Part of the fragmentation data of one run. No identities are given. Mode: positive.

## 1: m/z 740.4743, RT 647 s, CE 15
strong (>30%): 425.411 471.782 511.815 598.875 636.347 696.102 727.121 728.788 729.468 738.966

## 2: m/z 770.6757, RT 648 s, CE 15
strong (>30%): 184.073 735.857 752.627 752.980 759.078 760.027 768.073 769.112 770.673 770.687

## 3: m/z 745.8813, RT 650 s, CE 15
strong (>30%): 380.998 665.424 705.021 722.295 723.790 724.438 726.617 732.252 734.785 744.263

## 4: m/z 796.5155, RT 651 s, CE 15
strong (>30%): 796.512
medium (5-30%): 184.071 724.035 737.451 740.125 766.175 775.008 782.497 784.423 785.127

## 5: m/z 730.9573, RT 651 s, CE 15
strong (>30%): 302.688 665.806 687.297 691.971 700.044 707.281 721.046 721.925 730.950 730.965

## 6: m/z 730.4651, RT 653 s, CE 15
strong (>30%): 539.119 543.172 616.871 620.388 655.169 697.645 719.735 719.957 726.899 730.460

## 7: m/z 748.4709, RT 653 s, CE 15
strong (>30%): 416.926 687.433 704.874 723.669 734.281 736.281 738.075 738.799 744.467 748.478

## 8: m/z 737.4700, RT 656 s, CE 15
strong (>30%): 89.060 553.760 554.839 660.078 704.102 706.250 711.937 723.457 735.092 737.471

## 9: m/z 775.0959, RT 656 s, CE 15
strong (>30%): 590.744 702.851 748.446 755.328 758.681 761.889 765.618 766.365 768.229 771.401

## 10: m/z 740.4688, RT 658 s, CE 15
strong (>30%): 640.721 725.252 740.464
medium (5-30%): 515.397 693.244 709.428 709.454 722.007 729.652 738.474

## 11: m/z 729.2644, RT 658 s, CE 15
strong (>30%): 729.268
medium (5-30%): 677.388 684.763 700.106 704.578 711.111 714.119 716.777 719.936 725.282

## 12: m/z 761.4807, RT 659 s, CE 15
strong (>30%): 184.073 749.861 749.876 750.086 753.131 761.479
medium (5-30%): 739.102 740.800 745.044 747.472

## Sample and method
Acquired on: Waters SYNAPT G2-S
